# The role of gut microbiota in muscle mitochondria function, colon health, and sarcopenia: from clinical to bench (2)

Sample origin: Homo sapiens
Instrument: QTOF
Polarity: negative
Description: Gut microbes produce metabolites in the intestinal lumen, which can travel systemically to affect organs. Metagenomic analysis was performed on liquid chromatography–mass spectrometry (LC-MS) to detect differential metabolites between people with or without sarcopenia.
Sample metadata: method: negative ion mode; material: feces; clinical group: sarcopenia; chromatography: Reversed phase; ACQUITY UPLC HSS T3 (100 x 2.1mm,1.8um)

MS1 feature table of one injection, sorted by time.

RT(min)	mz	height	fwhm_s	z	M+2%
4.93	399.168	9.5e2	3	-	-
4.93	331.166	8.0e2	3	-	-
4.93	364.140	4.0e2	2	-	-
4.93	220.845	2.6e2	6	-	-
4.94	483.258	1.6e3	3	1	-
4.94	546.253	8.7e2	3	-	-
4.94	343.119	3.0e2	2	-	-
4.94	406.113	2.7e2	2	-	-
4.95	253.050	1.1e3	3	-	-
4.95	234.113	6.2e2	2	-	-
4.95	396.140	4.5e2	4	-	-
4.95	213.113	4.4e2	6	-	-
4.95	365.195	3.4e2	3	-	-
4.95	408.222	2.9e2	4	-	-
4.96	528.247	3.4e2	4	-	-
4.97	373.185	5.5e2	4	-	-
4.97	245.139	4.1e2	2	-	-
4.97	481.243	4.0e2	3	-	-
4.97	543.262	3.5e2	7	-	-
4.98	327.180	9.3e2	3	-	-
4.98	272.092	7.3e2	2	-	-
4.98	333.170	5.3e2	3	-	-
4.98	530.257	3.5e2	4	-	-
4.98	628.316	3.0e2	2	-	-
4.99	413.200	6.5e2	4	-	-
4.99	467.262	4.5e2	3	-	-
4.99	359.207	4.4e2	13	-	-
4.99	158.847	3.3e2	7	-	-
5.00	137.061	5.6e2	2	-	-
5.00	414.895	4.9e2	4	-	-
5.00	447.886	4.8e2	3	-	-
5.00	415.186	4.2e2	4	-	-
5.00	581.937	4.0e2	2	-	-
5.00	385.880	3.9e2	3	-	-
5.00	514.891	2.8e2	6	-	-
5.01	241.014	9.3e2	4	-	-
5.01	579.940	7.7e2	3	-	-
5.01	417.903	6.8e2	3	-	-
5.01	483.236	4.9e2	4	-	-
5.01	583.292	3.4e2	6	-	-
5.02	605.295	7.6e2	4	1	-
5.02	415.906	6.0e2	4	-	-
5.02	512.248	5.7e2	2	-	-
5.02	485.225	4.6e2	5	-	-
5.02	509.272	3.6e2	2	-	-
5.03	501.214	3.6e2	3	-	-
5.03	475.134	8.5e2	3	-	-
5.03	183.102	6.8e2	3	-	-
5.04	421.128	9.2e2	4	-	-
5.04	391.178	5.6e2	12	-	-
5.04	357.190	4.3e2	24	-	-
5.04	252.572	4.2e2	6	-	-
5.04	197.903	3.3e2	17	-	-
5.05	581.165	9.9e2	4	1	-
5.05	473.217	7.6e2	3	-	-
5.05	349.202	7.2e2	3	-	-
5.05	245.139	4.7e2	3	-	-
5.05	536.212	4.6e2	2	-	-
5.05	431.210	4.5e2	6	-	-
5.05	983.990	3.8e2	54	-	-
5.05	443.210	3.3e2	2	-	-
5.05	247.155	3.0e2	6	-	-
5.06	484.123	4.2e2	3	-	-
5.06	373.185	3.4e2	3	-	-
5.06	363.942	2.7e2	6	-	-
5.07	481.243	5.8e2	3	-	-
5.07	415.182	4.7e2	11	-	-
5.07	430.152	3.9e2	2	-	-
5.07	426.140	3.9e2	2	-	-
5.08	371.170	1.2e3	4	-	-
5.08	363.144	1.0e3	3	-	-
5.08	399.121	5.1e2	2	-	-
5.08	272.093	4.2e2	2	-	-
5.09	440.173	3.8e2	5	-	-
5.09	301.165	2.7e2	2	-	-
5.10	528.243	9.0e2	3	1	-
5.10	628.316	4.8e2	3	-	-
5.11	465.247	3.7e2	2	-	-
5.11	1036.992	2.7e2	5	-	-
5.12	347.150	1.0e3	3	-	-
5.12	353.196	8.2e2	3	-	-
5.12	567.247	7.5e2	3	-	-
5.12	450.295	6.9e2	18	-	-
5.12	584.289	3.3e2	2	-	-
5.13	530.259	7.8e2	5	-	-
5.13	496.273	3.8e2	3	-	-
5.13	467.264	1.6e3	5	1	-
5.13	427.270	4.5e2	2	-	-
5.13	220.846	4.1e2	7	-	-
5.13	503.237	3.2e2	3	-	-
5.13	583.286	3.0e2	3	-	-
5.13	429.199	2.9e2	4	-	-
5.14	554.278	2.6e2	2	-	-
5.15	447.204	1.4e3	4	1	-
5.15	304.077	8.2e2	3	-	-
5.15	487.236	4.7e2	12	-	-
5.15	281.248	4.6e2	63	-	-
5.16	500.266	1.4e3	3	1	-
5.16	349.084	6.4e2	3	-	-
5.16	383.154	5.9e2	3	-	-
5.16	125.874	4.2e2	13	-	-
5.17	489.213	8.1e2	5	-	-
5.17	415.216	6.1e2	4	-	-
5.18	481.243	6.4e2	3	-	-
5.18	437.123	5.7e2	3	-	-
5.18	430.151	3.4e2	2	-	-
5.18	301.164	3.4e2	5	-	-
5.18	222.830	3.4e2	8	-	-
5.18	224.827	3.3e2	8	-	-
5.18	387.073	2.8e2	4	-	-
5.18	127.871	2.7e2	5	-	-
5.18	115.077	1.2e3	3	-	-
5.18	224.062	7.3e2	7	-	-
5.18	603.280	4.6e2	8	-	-
5.18	173.082	3.8e2	5	-	-
5.19	427.234	4.0e2	3	-	-
5.19	387.238	3.7e2	4	-	-
5.19	397.186	2.5e2	3	-	-
5.20	493.299	8.2e2	8	-	-
5.20	268.953	2.5e2	5	-	-
5.21	385.170	1.3e3	3	1	-
5.21	425.216	4.3e2	14	-	-
5.21	981.015	3.1e2	11	-	-
5.21	319.120	2.6e2	2	-	-
5.21	170.886	2.5e2	2	-	-
5.22	158.847	2.7e2	4	-	-
5.23	483.234	6.4e2	11	1	-
5.23	593.248	3.3e2	3	-	-
5.25	387.108	3.8e2	2	-	-
5.25	203.832	3.3e2	15	-	-
5.26	176.837	6.9e2	36	-	-
5.26	528.244	6.1e2	5	-	-
5.26	119.036	2.6e2	4	-	-
5.27	398.162	6.8e2	4	-	-
5.27	668.291	6.7e2	5	-	-
5.27	168.030	6.6e2	11	-	-
5.27	465.248	6.4e2	5	-	-
5.27	333.170	5.9e2	6	-	-
5.27	412.135	3.9e2	3	-	-
5.27	363.941	3.4e2	10	-	-
5.28	341.196	8.0e2	4	-	-
5.28	641.271	7.1e2	6	-	-
5.28	201.025	3.5e2	5	-	-
5.28	382.161	8.0e2	4	-	-
5.28	366.166	7.4e2	3	-	-
5.28	257.167	7.2e2	5	-	-
5.28	381.227	6.3e2	3	-	-
5.28	194.082	4.9e2	4	-	-
5.28	124.077	4.0e2	2	-	-
5.28	703.263	3.7e2	4	-	-
5.28	357.191	3.5e2	8	-	-
5.28	625.321	3.2e2	2	-	-
5.29	307.072	1.3e3	4	-	-
5.29	319.165	1.0e3	4	-	-
5.29	583.292	8.5e2	8	-	-
5.29	178.087	5.7e2	2	-	-
5.29	355.142	5.6e2	2	-	-
5.29	427.230	2.7e2	4	-	-
5.30	188.072	6.9e2	3	-	-
5.30	425.253	6.6e2	8	-	-
5.30	370.067	6.3e2	4	-	-
5.30	401.211	4.7e2	4	-	-
5.30	429.245	3.6e2	7	-	-
5.30	463.290	2.7e2	3	-	-
5.31	492.292	8.1e2	19	-	-
5.31	428.227	7.2e2	3	-	-
5.31	514.246	4.9e2	8	-	-
5.31	429.195	3.0e2	3	-	-
5.32	530.259	1.1e3	3	-	-
5.32	243.160	4.2e2	33	-	-
5.32	395.170	2.8e2	3	-	-
5.33	421.258	1.4e3	3	1	-
5.33	457.235	6.2e2	2	-	-
5.33	484.252	5.4e2	3	-	-
5.33	584.295	4.3e2	5	-	-
5.33	333.177	3.4e2	3	-	-
5.34	387.200	5.6e2	5	-	-
5.34	297.983	4.4e2	24	-	-
5.34	385.220	3.8e2	10	-	-
5.34	411.239	3.6e2	3	-	-
5.34	437.218	2.8e2	3	-	-
5.35	514.301	6.6e2	3	-	-
5.35	487.281	6.2e2	3	-	-
5.35	489.278	3.7e2	2	-	-
5.35	393.096	3.6e2	2	-	-
5.35	313.165	3.5e2	3	-	-
5.35	415.179	2.8e2	4	-	-
5.36	437.123	1.2e3	3	-	-
5.36	511.326	9.0e2	4	1	-
5.36	500.118	7.0e2	3	-	-
5.37	241.144	4.5e2	38	-	-
5.37	430.225	4.3e2	4	-	-
5.37	1036.992	3.7e2	19	-	-
5.38	643.287	7.3e2	4	-	-
5.38	273.076	6.9e2	4	-	-
5.38	236.096	4.7e2	3	-	-
5.38	645.287	3.7e2	2	-	-
5.38	705.280	3.4e2	4	-	-
5.38	198.907	2.9e2	4	-	-
5.38	670.306	8.0e2	5	-	-
5.38	381.226	5.2e2	4	-	-
5.38	528.246	3.1e2	2	-	-
5.39	220.846	3.3e2	16	-	-
5.40	179.841	3.1e2	6	-	-
5.41	251.092	1.2e3	4	-	-
5.41	125.874	4.1e2	16	-	-
5.41	467.272	3.9e2	6	-	-
5.42	573.199	4.9e2	2	-	-
5.42	511.209	1.5e3	3	1	30
5.42	217.850	3.0e2	9	-	-
5.43	401.253	3.8e2	11	-	-
5.43	486.223	3.2e2	4	-	-
5.44	327.086	1.2e3	3	-	-
5.45	201.025	2.8e2	12	-	-
5.46	469.225	6.4e2	4	-	-
5.46	357.191	3.3e2	6	-	-
5.46	138.019	3.0e2	4	-	-
5.47	347.149	4.7e2	3	-	-
5.47	259.154	3.9e2	11	-	-
5.47	198.907	3.3e2	4	-	-
5.47	251.128	1.1e3	3	-	-
5.47	430.224	7.5e2	6	-	-
5.47	203.832	3.5e2	23	-	-
5.47	197.903	3.4e2	19	-	-
5.48	379.212	1.5e3	3	1	-
5.48	136.891	2.9e2	3	-	-
5.49	229.144	4.6e2	18	-	-
5.49	158.847	2.5e2	7	-	-
5.50	428.210	8.2e2	3	-	-
5.50	348.108	6.6e2	3	-	-
5.50	445.953	5.3e2	2	-	-
5.50	447.951	5.3e2	2	-	-
5.50	409.977	4.0e2	2	-	-
5.50	261.171	3.6e2	4	-	-
5.51	408.222	5.4e2	2	-	-
5.52	537.178	1.2e3	4	1	-
5.52	384.176	6.1e2	3	-	-
5.52	259.181	6.0e2	3	-	-
5.52	514.246	5.3e2	7	-	-
5.52	319.165	4.7e2	3	-	-
5.52	241.123	4.1e2	2	-	-
5.52	476.088	4.0e2	2	-	-
5.52	671.308	3.5e2	2	-	-
5.52	321.181	1.0e3	3	-	-
5.52	343.161	7.0e2	3	-	-
5.52	368.182	6.6e2	2	-	-
5.52	357.157	4.8e2	3	-	-
5.52	407.278	4.3e2	3	-	-
5.52	407.208	3.7e2	5	-	-
5.52	271.155	3.7e2	4	-	-
5.52	401.216	3.5e2	4	-	-
5.52	369.184	3.4e2	3	-	-
5.53	637.321	4.9e2	8	-	-
5.53	248.129	3.7e2	3	-	-
5.54	457.224	3.9e2	2	-	-
5.54	512.065	3.2e2	2	-	-
5.55	482.228	6.0e2	3	-	-
5.57	456.270	1.3e3	5	1	-
5.57	164.836	1.2e3	156	-	-
5.57	429.251	1.2e3	5	-	-
5.57	422.185	1.0e3	3	-	-
5.57	469.284	7.2e2	7	-	-
5.57	635.308	4.5e2	6	-	-
5.57	224.826	3.6e2	6	-	-
5.57	431.249	3.1e2	4	-	-
5.57	369.174	6.9e2	3	-	-
5.57	393.275	5.0e2	5	-	-
5.57	568.302	2.4e2	5	-	-
5.58	387.969	4.3e2	2	-	-
5.59	536.212	1.6e3	3	1	-
5.59	514.265	5.5e2	3	-	-
5.59	276.159	5.2e2	3	-	-
5.59	429.194	4.6e2	4	-	-
5.59	197.903	4.3e2	7	-	-
5.59	389.967	3.8e2	2	-	-
5.59	158.847	3.6e2	6	-	-
5.59	469.228	2.8e2	3	-	-
5.59	257.174	2.7e2	4	-	-
5.60	531.225	5.2e2	4	-	-
5.60	222.832	4.3e2	5	-	-
5.60	220.845	4.1e2	11	-	-
5.60	484.123	3.3e2	2	-	-
5.60	268.953	2.8e2	5	-	-
5.60	600.079	2.8e2	2	-	-
5.61	371.187	3.9e2	2	-	-
5.62	215.129	1.3e3	3	-	-
5.62	443.208	6.7e2	2	-	-
5.62	335.197	5.5e2	2	-	-
5.62	315.180	5.3e2	8	-	-
5.62	363.940	3.0e2	10	-	-
5.63	170.997	7.6e2	4	-	-
5.63	551.393	3.9e2	3	-	-
5.63	405.274	3.6e2	6	-	-
5.63	417.195	3.3e2	3	-	-
5.64	471.201	1.6e3	3	1	-
5.64	408.223	8.9e2	3	-	-
5.64	367.210	5.4e2	10	-	-
5.64	507.178	5.1e2	2	-	-
5.64	470.094	4.5e2	3	-	-
5.65	553.174	1.3e3	4	1	-
5.65	569.199	7.4e2	4	-	-
5.65	620.042	7.3e2	4	-	-
5.66	439.246	1.1e3	6	-	-
5.66	367.175	5.9e2	2	-	-
5.66	443.196	5.8e2	2	-	-
5.66	211.097	4.8e2	3	-	-
5.66	528.133	4.0e2	5	-	-
5.66	658.134	3.3e2	2	-	-
5.66	136.891	3.0e2	6	-	-
5.66	530.131	2.8e2	4	-	-
5.67	266.606	1.3e3	9	-	-
5.67	441.244	4.7e2	10	-	-
5.67	643.347	3.9e2	2	-	-
5.67	501.235	3.9e2	6	-	-
5.67	488.241	4.4e2	9	-	-
5.67	211.947	3.5e2	3	-	-
5.67	981.014	2.7e2	4	-	-
5.68	485.221	1.2e3	4	1	-
5.68	391.178	6.8e2	10	-	-
5.68	383.207	4.2e2	10	-	-
5.68	497.348	3.7e2	4	-	-
5.68	425.215	2.6e2	4	-	-
5.69	117.020	4.0e2	32	-	-
5.70	383.153	9.7e2	5	-	-
5.70	267.105	9.6e2	4	-	-
5.70	465.248	5.2e2	4	-	-
5.71	425.084	5.6e2	3	-	-
5.71	371.150	5.5e2	2	-	-
5.72	359.269	1.0e3	3	-	-
5.72	454.207	3.3e2	8	-	-
5.72	437.300	5.7e2	5	-	-
5.72	413.190	4.8e2	3	-	-
5.72	377.281	4.1e2	4	-	-
5.72	470.275	3.9e2	4	-	-
5.72	412.135	3.7e2	8	-	-
5.73	428.174	1.6e3	6	1	-
5.73	407.279	1.4e3	4	1	-
5.73	543.261	9.8e2	4	1	-
5.73	351.180	7.4e2	3	-	-
5.73	530.258	4.2e2	2	-	-
5.73	799.436	3.4e2	3	-	-
5.73	507.179	3.2e2	2	-	-
5.73	125.874	2.6e2	8	-	-
5.74	412.179	1.3e3	6	-	-
5.74	227.129	8.5e2	4	-	-
5.74	224.827	3.8e2	8	-	-
5.74	222.830	3.6e2	7	-	-
5.74	313.110	3.0e2	2	-	-
5.74	317.148	2.5e2	2	-	-
5.75	364.940	8.0e2	4	-	-
5.75	366.937	6.1e2	3	-	-
5.75	281.248	3.3e2	13	-	-
5.75	179.841	2.9e2	4	-	-
5.76	445.189	1.5e3	4	1	-
5.76	116.051	4.6e2	2	-	-
5.76	255.154	4.3e2	4	-	-
5.76	220.846	3.9e2	6	-	-
5.76	210.949	3.2e2	4	-	-
5.76	268.953	3.1e2	6	-	-
5.77	498.109	4.4e2	4	-	-
5.77	315.131	3.0e2	5	-	-
5.77	443.174	1.3e3	4	1	-
5.77	127.113	7.4e2	39	-	-
5.77	283.118	4.8e2	2	-	-
5.79	129.092	9.1e2	37	-	-
5.79	241.144	3.7e2	16	-	-
5.80	351.066	3.7e2	2	-	-
5.80	193.815	3.3e2	22	-	-
5.80	403.017	3.0e2	2	-	-
5.81	413.199	1.4e3	4	1	-
5.81	637.322	7.8e2	3	-	-
5.81	423.201	6.9e2	13	-	-
5.81	603.196	2.6e2	6	-	-
5.82	371.149	5.2e2	2	-	-
5.82	485.184	3.5e2	4	-	-
5.82	468.280	1.1e3	3	1	-
5.82	381.191	4.7e2	2	-	-
5.82	513.251	3.6e2	6	-	-
5.82	243.161	3.6e2	23	-	-
5.82	173.013	3.5e2	30	-	-
5.83	429.194	6.8e2	5	-	-
5.84	443.256	9.2e2	4	-	-
5.84	422.182	3.9e2	7	-	-
5.85	459.951	1.5e3	3	-	-
5.85	421.977	8.7e2	3	-	-
5.85	423.974	7.0e2	3	-	-
5.85	445.252	2.7e2	2	-	-
5.85	118.919	2.6e2	4	-	-
5.86	489.297	1.3e3	3	-	-
5.86	301.071	1.2e3	3	-	-
5.86	409.189	7.9e2	8	-	-
5.86	605.296	6.7e2	4	-	-
5.86	461.947	5.3e2	3	-	-
5.86	555.189	5.0e2	2	-	-
5.86	443.208	2.9e2	3	-	-
5.87	484.272	8.1e2	3	-	-
5.87	516.316	7.9e2	3	-	-
5.87	514.283	7.3e2	3	-	-
5.87	329.232	5.3e2	6	-	-
5.87	491.296	4.0e2	4	-	-
